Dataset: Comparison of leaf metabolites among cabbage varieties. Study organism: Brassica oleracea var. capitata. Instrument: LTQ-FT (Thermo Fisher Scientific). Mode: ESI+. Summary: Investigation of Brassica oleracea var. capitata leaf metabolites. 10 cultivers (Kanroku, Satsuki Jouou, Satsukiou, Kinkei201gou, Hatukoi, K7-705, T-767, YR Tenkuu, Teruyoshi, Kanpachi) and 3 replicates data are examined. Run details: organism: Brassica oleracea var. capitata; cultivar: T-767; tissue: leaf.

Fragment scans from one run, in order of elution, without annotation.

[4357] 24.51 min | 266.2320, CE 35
M/Z,RelativeIntensity
166.061,10
167.148,7
174.078,7
201.988,59
237.969,100
239.090,9
248.198,8
249.033,21
249.997,10
251.024,36

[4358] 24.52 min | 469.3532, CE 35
M/Z,RelativeIntensity
338.303,18
340.133,34
377.162,21
409.161,11
421.876,41
426.932,22
444.878,20
451.132,100
452.056,13
454.952,23

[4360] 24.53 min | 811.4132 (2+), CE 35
M/Z,RelativeIntensity
666.179,14
680.164,46
681.103,9
722.662,12
736.666,100
737.498,25
788.475,22
1164.573,13
1165.535,14
1222.608,7

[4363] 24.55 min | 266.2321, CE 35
M/Z,RelativeIntensity
165.960,17
166.917,5
174.024,6
201.977,68
223.119,4
225.157,5
237.921,100
248.722,10
250.259,7
250.979,43

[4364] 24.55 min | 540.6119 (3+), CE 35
M/Z,RelativeIntensity
194.173,12
363.099,12
369.847,21
459.985,100
482.895,45
493.780,12
521.277,22
522.315,28
523.189,17
736.147,24

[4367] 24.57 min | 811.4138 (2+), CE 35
M/Z,RelativeIntensity
666.148,15
679.866,22
680.504,42
722.695,13
736.684,100
737.450,27
788.235,17
1164.503,12
1165.555,19
1222.586,7

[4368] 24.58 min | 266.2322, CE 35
M/Z,RelativeIntensity
166.204,9
174.077,7
202.084,56
206.154,5
207.006,4
225.016,4
237.992,100
249.077,11
250.144,7
251.050,35

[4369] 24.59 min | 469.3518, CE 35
M/Z,RelativeIntensity
265.123,18
325.099,21
340.096,100
389.244,20
413.000,51
441.137,22
442.446,22
449.035,22
450.987,23
454.132,20

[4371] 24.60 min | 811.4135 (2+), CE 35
M/Z,RelativeIntensity
666.109,13
680.122,49
680.984,10
722.670,13
736.656,100
737.556,16
788.180,17
1065.512,7
1164.484,13
1165.545,12

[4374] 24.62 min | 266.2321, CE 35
M/Z,RelativeIntensity
114.086,12
166.003,12
174.113,8
202.086,50
223.074,6
225.079,5
238.005,100
249.221,21
249.953,7
251.076,32

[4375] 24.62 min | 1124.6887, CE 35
M/Z,RelativeIntensity
994.537,4
995.549,7
1038.708,3
1065.655,45
1066.630,100
1096.734,4
1105.654,11
1106.615,26

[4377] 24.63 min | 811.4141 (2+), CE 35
M/Z,RelativeIntensity
666.159,12
680.172,53
681.145,10
722.767,17
736.706,100
737.560,26
788.274,18
1164.692,13
1165.636,16
1222.604,8
